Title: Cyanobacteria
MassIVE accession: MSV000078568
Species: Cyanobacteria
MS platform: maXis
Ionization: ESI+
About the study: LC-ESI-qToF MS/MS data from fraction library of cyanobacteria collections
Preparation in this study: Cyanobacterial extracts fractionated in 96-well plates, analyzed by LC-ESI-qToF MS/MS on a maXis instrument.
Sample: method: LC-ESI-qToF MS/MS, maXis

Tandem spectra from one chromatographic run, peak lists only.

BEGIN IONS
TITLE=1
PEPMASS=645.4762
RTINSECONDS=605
645.472 100
643.448 27
642.428 11
577.428 9
533.380 16
519.362 12
480.285 9
393.307 9
389.228 8
382.355 9
351.297 8
350.284 16
349.274 8
313.271 16
309.156 12
252.040 9
228.738 9
219.130 8
217.201 10
213.125 10
205.158 9
176.083 8
175.107 9
173.093 9
169.102 10
162.061 10
159.083 8
137.058 9
END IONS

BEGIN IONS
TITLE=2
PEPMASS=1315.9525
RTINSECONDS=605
679.455 10
678.461 30
677.461 96
666.483 5
665.475 7
664.508 6
663.469 23
662.469 34
661.467 100
659.451 13
645.461 7
644.465 17
643.458 17
632.417 7
631.413 20
615.425 12
613.404 12
574.440 6
573.401 6
534.385 6
521.371 7
520.370 21
519.364 91
508.375 5
421.293 5
407.271 5
405.240 6
198.052 7
END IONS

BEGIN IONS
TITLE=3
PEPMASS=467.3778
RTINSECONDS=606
467.372 100
465.337 12
464.342 7
446.327 6
423.344 18
378.032 7
365.293 6
354.962 5
341.197 6
317.328 5
314.339 5
305.220 5
276.137 8
242.280 5
240.242 6
239.234 5
202.776 5
193.118 6
180.110 5
157.120 8
155.103 5
123.119 6
110.118 6
109.118 5
109.100 5
107.084 5
107.051 5
98.966 5
END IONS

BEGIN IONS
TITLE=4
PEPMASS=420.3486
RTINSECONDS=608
420.343 100
417.327 9
402.349 9
384.347 8
383.329 12
380.298 8
361.308 9
355.346 8
353.313 9
351.270 8
318.203 9
267.187 8
267.089 8
266.251 11
229.156 8
224.154 9
197.132 8
189.125 8
189.093 8
175.114 8
163.078 8
159.115 10
155.007 9
145.099 9
127.003 9
123.112 8
111.116 10
109.103 8
END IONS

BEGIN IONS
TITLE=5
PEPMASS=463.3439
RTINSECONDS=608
463.338 100
461.340 41
428.356 24
425.291 24
425.222 26
423.324 24
422.305 26
421.312 41
403.328 27
303.189 24
302.271 24
266.127 24
242.289 27
240.032 29
225.094 25
221.267 25
213.050 26
210.056 27
203.014 29
177.085 25
166.061 24
163.109 25
157.066 26
155.113 24
137.092 25
128.053 27
121.065 24
109.099 30
END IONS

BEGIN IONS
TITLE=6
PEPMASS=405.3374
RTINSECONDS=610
405.334 100
402.341 9
391.337 9
390.319 8
385.339 11
384.336 8
369.316 8
353.325 7
331.215 7
325.292 7
306.243 8
303.303 8
293.078 10
267.129 7
245.194 11
230.160 9
205.152 9
195.212 9
187.146 8
185.128 15
173.132 9
161.135 9
157.095 10
152.072 9
145.099 9
127.039 9
107.133 9
95.084 10
END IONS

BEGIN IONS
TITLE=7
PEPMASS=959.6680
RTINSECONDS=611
959.657 3
689.349 2
661.293 3
571.379 6
570.385 17
569.441 4
569.381 39
549.287 3
547.264 2
521.246 2
457.254 6
415.273 5
414.268 32
413.266 100
413.204 2
302.136 2
301.141 9
END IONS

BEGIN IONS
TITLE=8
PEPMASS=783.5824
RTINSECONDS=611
781.518 10
779.565 9
701.464 10
627.417 10
538.352 9
477.307 13
462.332 9
414.268 14
413.265 65
397.145 10
394.295 18
393.417 10
393.370 13
393.295 100
391.333 10
364.844 9
347.294 9
313.281 9
313.211 10
301.176 10
301.138 12
256.164 9
253.110 9
221.008 10
219.133 11
209.083 9
206.100 10
167.068 10
END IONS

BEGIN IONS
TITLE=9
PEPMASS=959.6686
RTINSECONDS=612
957.794 4
956.649 5
661.295 5
607.294 4
606.276 5
576.308 3
571.388 4
570.388 21
569.380 52
550.299 4
533.365 4
521.254 5
519.376 4
519.230 4
517.289 4
505.345 4
458.264 4
457.253 4
415.276 9
414.269 33
413.266 100
338.339 6
330.174 3
313.277 3
301.141 8
285.247 4
252.021 3
209.080 4
END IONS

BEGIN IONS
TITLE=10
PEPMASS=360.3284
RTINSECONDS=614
360.325 100
358.757 2
353.135 2
347.328 3
338.212 2
331.213 2
325.995 2
313.856 2
309.100 2
287.319 2
268.191 3
266.151 2
262.308 2
247.131 2
212.104 2
206.109 2
188.079 2
182.170 2
175.226 2
175.121 2
171.033 2
165.152 2
163.054 2
159.088 2
147.126 2
133.098 2
99.077 2
90.980 2
END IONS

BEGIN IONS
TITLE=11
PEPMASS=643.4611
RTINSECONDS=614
643.454 100
641.427 10
640.446 9
622.407 9
587.853 6
543.439 6
539.336 7
533.385 6
494.403 7
493.337 6
392.285 6
387.211 9
365.263 6
345.187 7
331.186 14
313.279 10
313.183 6
308.219 6
307.157 7
275.136 7
263.201 7
244.146 6
217.128 6
215.068 7
197.081 7
187.125 7
181.151 6
147.085 7
END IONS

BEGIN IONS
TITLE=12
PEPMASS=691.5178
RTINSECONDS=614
691.511 100
689.491 7
688.474 14
660.421 6
659.440 7
590.406 10
589.404 46
561.371 11
534.363 7
533.360 9
520.367 7
519.362 19
517.320 6
507.370 10
491.327 10
450.297 9
449.286 11
379.247 7
377.264 8
352.227 6
341.282 7
335.855 7
321.233 9
284.901 7
282.280 6
235.135 7
209.080 6
147.077 6
END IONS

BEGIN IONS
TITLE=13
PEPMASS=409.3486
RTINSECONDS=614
407.393 49
407.306 59
406.225 36
392.343 41
391.330 100
378.156 39
325.248 35
311.243 40
301.142 63
271.195 35
245.214 35
237.165 41
223.149 35
221.221 36
209.138 49
197.131 45
194.885 35
163.148 42
157.101 37
147.133 37
145.033 35
142.080 46
141.074 42
141.048 36
137.095 37
133.105 40
121.063 41
109.103 38
END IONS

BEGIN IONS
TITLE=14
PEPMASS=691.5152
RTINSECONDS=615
691.516 100
689.518 37
689.451 17
673.463 14
590.411 22
589.500 16
589.409 78
579.374 12
563.428 13
561.369 12
559.409 14
547.407 13
546.379 12
535.358 13
533.379 20
529.362 11
519.368 21
507.366 18
496.353 13
463.304 11
454.220 11
313.277 15
293.139 11
290.214 11
251.172 11
207.082 13
201.116 13
119.085 11
END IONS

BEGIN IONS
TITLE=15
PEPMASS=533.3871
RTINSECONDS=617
533.382 100
531.399 36
530.296 3
518.399 4
496.388 3
495.302 4
469.434 3
469.374 3
447.340 3
375.298 3
331.257 3
329.289 3
314.276 3
313.269 4
309.251 3
304.189 4
292.147 4
291.304 4
279.159 3
226.942 3
214.934 4
205.119 3
193.119 8
175.862 4
153.130 3
147.046 3
141.164 4
107.084 3
END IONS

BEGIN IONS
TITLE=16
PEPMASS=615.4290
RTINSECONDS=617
615.426 100
613.504 34
613.398 54
601.448 65
583.448 29
573.448 26
523.400 41
519.370 40
467.372 51
439.219 26
405.335 26
395.062 27
364.241 26
359.223 42
337.210 25
314.277 36
313.274 70
286.183 25
259.178 27
250.154 25
205.124 30
190.138 25
171.101 27
165.126 25
165.027 26
155.109 27
137.133 26
121.063 32
END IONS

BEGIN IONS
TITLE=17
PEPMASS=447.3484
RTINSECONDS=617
447.346 100
445.360 11
444.308 5
428.366 5
427.360 6
410.318 5
382.909 5
363.713 6
340.353 5
329.242 5
310.060 5
293.213 5
266.265 5
263.050 6
243.932 6
242.932 10
240.243 5
205.082 5
191.104 17
190.091 5
182.082 5
179.105 5
175.152 5
169.125 6
166.087 6
141.069 5
135.068 7
111.079 6
END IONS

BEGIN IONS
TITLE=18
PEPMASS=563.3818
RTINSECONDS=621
563.381 100
561.408 26
560.427 7
547.436 5
546.423 5
545.416 11
543.406 5
533.359 10
507.316 8
477.297 21
476.289 16
449.299 12
448.292 36
447.289 26
433.302 6
432.298 46
419.227 10
417.276 10
392.230 36
391.224 80
390.217 6
362.933 17
313.273 8
307.195 5
249.159 5
249.108 11
139.072 9
138.064 5
END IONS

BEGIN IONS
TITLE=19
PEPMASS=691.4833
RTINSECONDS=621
689.497 100
688.489 8
687.475 8
673.468 8
657.475 11
590.400 7
589.408 18
575.379 7
547.381 19
533.376 19
517.342 8
507.355 8
504.337 9
503.338 8
491.316 8
477.348 8
461.288 15
449.300 11
448.280 13
447.275 16
434.289 11
419.226 8
363.184 8
351.185 8
321.112 7
319.225 10
207.107 8
151.037 7
END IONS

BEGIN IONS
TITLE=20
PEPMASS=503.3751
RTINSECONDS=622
503.369 100
501.355 56
500.747 7
465.340 8
461.346 12
461.303 8
460.327 9
452.202 8
395.243 10
392.892 8
385.311 8
374.306 8
361.196 8
348.181 9
283.123 8
239.081 8
238.156 8
227.121 7
217.049 9
203.106 7
187.144 8
163.109 7
157.100 9
148.015 9
134.098 8
123.135 8
113.057 7
102.125 8
END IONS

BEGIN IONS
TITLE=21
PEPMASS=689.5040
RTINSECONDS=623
689.497 100
687.482 60
686.522 17
686.466 20
685.463 13
674.458 15
669.467 12
659.467 15
603.447 12
601.385 15
589.398 18
588.398 16
587.393 71
561.375 21
545.391 12
534.381 12
533.375 22
518.358 13
509.065 14
461.291 14
447.268 29
375.251 15
327.293 16
319.222 21
245.148 16
235.129 12
211.057 16
155.185 12
END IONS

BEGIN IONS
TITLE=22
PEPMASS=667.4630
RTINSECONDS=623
665.491 59
665.465 50
664.472 100
663.481 55
650.472 17
649.438 32
621.425 17
582.392 17
581.379 19
570.364 22
560.398 16
557.382 30
541.345 16
540.374 22
539.369 20
521.396 16
500.352 16
472.320 15
444.281 20
409.274 19
407.265 17
387.225 17
362.934 23
314.279 19
313.268 23
267.127 16
226.949 20
129.078 15
END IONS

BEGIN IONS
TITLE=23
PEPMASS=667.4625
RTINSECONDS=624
665.485 60
664.481 100
663.478 85
651.437 37
650.444 24
649.442 34
647.456 19
622.408 33
621.419 50
583.389 20
581.379 38
579.409 21
571.501 18
569.385 23
552.380 18
542.369 18
540.375 33
539.361 21
507.415 18
485.316 20
479.574 18
471.298 18
445.256 18
429.258 17
247.134 26
223.137 26
139.041 33
113.100 17
END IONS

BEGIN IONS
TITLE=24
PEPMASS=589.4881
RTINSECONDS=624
587.465 100
587.420 84
573.408 58
571.465 82
532.376 31
531.361 81
485.397 31
423.313 40
379.253 32
333.276 29
333.239 42
331.228 47
313.273 69
309.202 30
284.306 29
280.187 29
263.102 30
260.210 49
259.206 43
257.186 41
247.071 37
227.133 29
219.103 32
178.096 29
169.970 29
168.109 29
167.022 30
161.131 36
END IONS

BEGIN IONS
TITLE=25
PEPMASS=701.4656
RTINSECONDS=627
701.458 100
699.464 35
698.454 18
697.466 20
685.456 29
671.491 23
670.463 46
669.479 20
654.412 18
617.382 20
616.384 20
615.383 19
569.378 19
557.381 19
504.339 32
503.333 79
463.329 30
463.315 20
462.330 23
430.915 24
407.262 21
365.223 18
359.215 20
339.194 28
337.174 26
335.243 26
313.270 21
301.207 19
END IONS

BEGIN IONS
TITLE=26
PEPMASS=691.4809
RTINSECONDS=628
691.477 97
689.490 49
689.412 100
657.478 16
646.432 17
631.385 11
589.409 18
587.383 15
565.354 10
563.381 12
561.376 16
549.380 13
534.371 20
533.377 20
411.112 48
407.266 10
380.092 11
379.092 30
377.234 11
340.223 12
293.137 11
281.140 10
279.171 11
245.101 11
207.109 11
169.099 12
147.112 10
124.130 11
END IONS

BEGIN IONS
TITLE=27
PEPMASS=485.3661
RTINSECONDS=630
485.362 100
483.352 3
483.297 1
482.314 2
472.107 1
471.406 1
468.371 2
451.538 1
448.338 1
447.340 1
444.251 1
429.346 1
394.456 1
380.454 1
375.725 1
375.200 1
367.339 2
367.159 1
366.342 1
319.338 1
314.280 1
313.274 2
257.143 1
242.996 1
229.099 1
227.129 1
205.090 1
153.089 1
END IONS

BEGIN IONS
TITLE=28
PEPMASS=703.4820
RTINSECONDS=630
703.474 100
701.461 24
669.481 8
659.471 8
651.450 9
616.384 10
615.395 11
601.445 11
548.404 28
547.400 36
535.382 8
504.337 24
503.333 68
464.303 16
463.306 9
447.235 15
407.274 18
371.182 8
363.175 8
339.191 13
337.175 11
335.162 8
313.271 20
303.120 13
301.207 8
235.131 8
211.059 8
138.027 10
END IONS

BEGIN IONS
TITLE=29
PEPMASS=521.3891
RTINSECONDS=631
521.384 100
519.395 26
519.379 14
518.835 17
505.390 21
504.372 10
503.379 21
460.408 9
411.246 11
406.329 9
366.332 10
315.950 9
313.271 15
299.255 9
298.298 9
275.159 9
267.159 13
235.131 15
232.122 11
209.119 15
163.108 16
145.105 9
135.089 10
133.102 10
123.117 10
119.076 9
107.090 10
107.048 10
END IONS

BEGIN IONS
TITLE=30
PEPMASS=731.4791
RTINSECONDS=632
731.469 100
729.485 8
728.478 2
727.461 2
714.463 2
713.460 2
685.465 2
683.445 2
682.444 1
664.477 1
661.460 1
660.448 2
659.450 3
645.439 1
627.421 2
602.367 2
531.369 2
519.367 2
419.261 1
418.266 5
417.260 22
362.202 2
361.198 8
349.195 3
331.226 1
277.145 2
263.124 2
150.066 1
END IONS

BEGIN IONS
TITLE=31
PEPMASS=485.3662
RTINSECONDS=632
483.343 100
482.271 36
468.380 58
467.369 53
456.364 37
447.321 33
443.326 37
442.270 35
441.303 64
423.809 50
421.350 34
421.227 43
363.290 34
319.302 34
317.317 89
314.289 43
313.274 46
257.114 34
253.146 38
234.963 36
208.056 55
203.105 35
197.220 41
160.040 34
159.113 49
155.103 69
139.821 37
125.139 41
END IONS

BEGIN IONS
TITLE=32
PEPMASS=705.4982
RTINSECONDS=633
703.473 100
702.460 10
685.474 14
669.471 26
663.418 9
659.449 15
616.392 10
615.382 25
603.405 8
548.396 25
547.396 74
533.389 10
519.362 12
517.343 17
504.336 19
503.328 21
463.303 11
449.287 8
407.271 10
313.271 14
287.162 10
253.106 8
235.129 13
226.956 10
211.056 12
198.049 9
158.963 11
138.028 13
END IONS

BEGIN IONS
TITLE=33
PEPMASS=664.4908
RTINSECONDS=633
664.481 95
662.470 47
661.460 100
660.455 28
645.464 7
629.475 7
617.433 10
616.418 14
615.414 24
586.412 8
576.393 22
575.391 56
559.390 12
533.379 7
520.376 11
519.372 11
517.397 7
449.326 7
408.278 6
407.277 31
351.208 7
335.258 11
319.157 11
313.270 10
302.140 8
225.078 6
211.059 14
139.035 8
END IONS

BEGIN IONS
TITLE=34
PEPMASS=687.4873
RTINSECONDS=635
687.481 100
685.454 61
684.455 13
673.476 9
671.491 10
669.461 15
657.475 10
644.465 11
643.461 31
617.448 10
615.423 8
601.430 11
599.395 22
559.403 11
555.433 9
547.399 17
535.387 8
520.359 9
504.329 16
503.333 24
490.350 8
464.333 8
462.328 10
407.279 14
355.186 12
313.275 11
281.134 8
243.102 11
END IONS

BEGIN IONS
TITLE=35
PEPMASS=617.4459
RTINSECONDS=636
617.438 100
615.424 47
615.317 16
600.432 29
599.429 33
548.396 12
532.362 14
531.372 11
529.387 9
517.348 13
480.344 10
479.333 19
476.351 9
465.318 11
451.333 12
450.324 17
449.319 14
398.226 10
393.264 9
382.222 9
379.242 22
366.239 22
359.220 9
333.207 9
281.133 9
211.060 35
198.056 12
138.028 14
END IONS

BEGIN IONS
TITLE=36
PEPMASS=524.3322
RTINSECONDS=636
524.328 100
522.597 83
522.382 8
521.375 15
505.400 7
505.364 4
505.069 5
485.358 7
481.281 4
479.314 4
457.326 10
377.297 5
372.223 5
321.869 4
313.278 12
289.215 5
277.257 6
268.863 5
249.160 4
229.030 5
227.037 4
226.255 4
223.810 4
219.248 5
203.114 5
197.111 5
184.885 5
157.101 5
END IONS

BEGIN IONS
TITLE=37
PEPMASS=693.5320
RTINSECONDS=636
693.525 100
691.469 18
690.502 17
674.452 8
606.368 8
605.379 7
592.434 10
577.381 8
573.413 8
559.404 10
548.401 7
541.353 7
537.336 7
533.402 8
531.405 7
493.357 8
466.329 8
465.315 8
394.955 7
383.162 7
361.272 7
349.202 12
337.232 7
320.164 7
277.185 7
235.130 8
223.170 8
179.072 8
END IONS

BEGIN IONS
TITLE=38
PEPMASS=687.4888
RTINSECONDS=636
687.485 100
685.456 36
684.452 16
683.473 17
672.488 15
669.480 14
653.507 17
644.465 13
641.432 19
618.451 17
617.434 47
600.384 16
599.394 35
535.379 13
534.400 14
503.338 17
489.367 39
479.352 14
421.290 16
411.120 16
407.286 20
379.098 14
361.772 13
355.198 16
295.150 19
273.177 19
266.187 13
239.085 14
END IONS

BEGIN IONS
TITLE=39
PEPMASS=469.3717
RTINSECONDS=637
469.369 100
467.537 41
467.373 65
467.326 8
467.314 7
467.263 6
466.538 42
466.373 44
450.347 5
439.736 7
429.325 12
425.329 6
393.236 7
385.327 7
298.275 7
275.130 7
271.246 6
270.248 9
257.246 6
242.209 5
192.061 6
179.144 5
173.120 7
172.042 5
143.069 5
141.988 6
139.956 7
109.104 5
END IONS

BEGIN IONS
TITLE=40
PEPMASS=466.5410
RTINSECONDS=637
466.537 100
464.543 9
464.453 10
464.375 9
463.416 12
463.031 9
459.474 10
447.466 9
447.378 10
446.019 9
432.359 10
425.302 9
425.257 9
424.335 9
415.240 9
410.347 9
391.348 11
355.278 14
309.174 9
266.161 11
239.232 16
234.140 9
215.930 9
207.884 10
192.066 10
181.086 9
169.089 10
147.048 10
END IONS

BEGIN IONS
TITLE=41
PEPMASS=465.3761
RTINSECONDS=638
465.371 100
463.501 2
463.361 3
463.299 1
462.409 1
462.363 2
461.118 1
448.385 1
447.151 1
424.322 1
423.351 1
421.359 2
404.345 1
401.289 1
392.297 1
378.884 2
333.968 2
313.987 1
304.828 2
292.919 2
282.173 1
264.220 1
239.234 1
226.949 3
224.081 1
207.107 1
158.966 2
149.095 1
END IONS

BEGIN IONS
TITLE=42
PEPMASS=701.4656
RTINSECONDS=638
701.461 100
699.474 28
685.466 24
671.482 78
659.453 38
615.399 23
591.415 25
557.379 21
547.401 34
543.362 22
538.377 23
535.368 29
517.348 35
505.352 46
503.332 41
477.356 22
463.299 44
430.915 33
407.279 36
379.244 34
337.180 30
303.128 23
279.192 23
253.103 22
247.125 28
226.950 43
155.039 23
153.053 26
END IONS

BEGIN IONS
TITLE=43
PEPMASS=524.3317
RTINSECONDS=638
524.326 34
522.598 100
522.389 12
521.422 14
521.381 14
521.321 10
510.388 7
507.420 7
506.386 11
491.270 7
485.366 9
457.398 7
457.345 8
457.300 7
320.865 8
283.256 7
267.166 8
267.126 7
250.069 8
211.128 7
210.129 7
184.892 11
147.906 7
147.133 8
147.116 7
145.102 7
129.067 7
109.114 7
END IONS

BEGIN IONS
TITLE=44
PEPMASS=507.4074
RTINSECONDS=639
507.401 100
505.383 20
505.335 20
504.828 6
504.544 5
504.416 4
504.382 7
504.315 5
494.318 5
491.653 6
466.373 7
465.374 22
463.295 6
431.977 5
423.485 5
409.818 4
407.392 4
390.273 4
379.247 5
314.279 4
279.196 14
277.223 6
255.152 5
239.167 5
213.157 7
206.100 5
177.083 4
146.106 4
END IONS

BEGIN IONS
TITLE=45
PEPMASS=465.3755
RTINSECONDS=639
465.369 100
463.757 5
463.421 5
463.301 5
462.991 3
462.344 8
451.846 3
447.364 3
446.359 3
424.345 3
423.313 4
422.316 4
395.120 3
390.292 3
387.149 3
378.202 3
353.161 3
305.233 3
279.188 4
257.047 3
239.112 3
229.117 3
226.953 6
220.023 3
216.123 3
201.166 4
197.944 4
160.043 3
END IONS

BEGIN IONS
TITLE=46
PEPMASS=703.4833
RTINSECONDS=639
703.473 100
701.462 26
687.470 13
686.456 22
685.466 18
671.477 20
670.472 19
669.461 23
660.447 12
641.440 19
559.399 13
547.394 15
544.357 11
543.359 29
535.396 13
518.350 16
517.352 17
506.352 16
505.347 28
503.338 16
463.315 23
430.912 21
407.278 17
335.253 21
313.273 20
287.158 17
239.087 14
211.058 12
END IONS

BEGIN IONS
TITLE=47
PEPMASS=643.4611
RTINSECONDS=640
643.453 100
641.438 61
640.952 7
640.874 6
631.871 6
625.443 7
623.428 8
595.397 11
556.361 9
555.362 21
542.339 7
541.340 7
531.364 6
515.363 7
514.361 12
513.347 9
512.975 6
473.319 7
459.264 6
387.200 6
371.163 5
331.153 6
285.237 8
227.142 6
175.154 6
165.098 6
155.106 9
140.045 6
END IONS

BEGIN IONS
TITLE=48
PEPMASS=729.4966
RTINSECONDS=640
729.486 82
727.482 28
727.459 26
713.457 17
696.501 18
695.480 34
685.449 31
681.437 29
664.479 23
663.479 20
661.453 18
659.442 31
613.409 17
529.351 30
519.372 20
494.194 17
489.315 25
417.259 18
407.235 18
391.158 16
361.204 100
335.256 19
292.102 17
226.949 19
212.072 17
205.115 17
163.079 17
138.033 20
END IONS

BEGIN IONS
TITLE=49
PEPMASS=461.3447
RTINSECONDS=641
461.339 100
459.439 2
459.374 8
459.032 1
458.352 3
445.357 2
443.325 3
438.341 1
438.204 1
421.299 2
420.351 1
420.291 2
419.329 2
417.301 1
403.304 2
392.102 1
371.258 1
365.311 1
341.660 2
341.034 1
340.164 1
337.171 1
298.236 1
271.256 1
226.952 1
169.117 1
165.093 1
97.107 1
END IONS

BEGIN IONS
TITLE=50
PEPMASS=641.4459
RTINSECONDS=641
641.438 100
639.424 12
623.435 7
595.390 8
588.452 8
574.422 7
556.375 13
555.364 18
515.382 5
514.356 12
513.356 5
476.346 6
475.356 8
474.330 6
394.257 5
385.191 6
379.246 5
361.123 6
337.180 6
330.179 8
329.173 15
297.147 6
280.159 5
273.182 6
170.793 5
167.101 5
138.949 6
138.026 8
END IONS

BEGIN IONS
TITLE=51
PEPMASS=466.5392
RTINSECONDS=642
464.338 85
464.220 47
463.343 100
462.951 53
451.321 45
450.370 51
445.324 44
428.282 45
425.391 49
424.320 56
419.426 55
419.342 48
406.255 52
388.759 49
387.368 44
378.294 53
362.315 51
355.314 64
354.223 49
303.154 47
213.113 59
196.114 60
169.099 49
158.967 89
156.871 56
155.109 70
151.153 64
149.019 51
END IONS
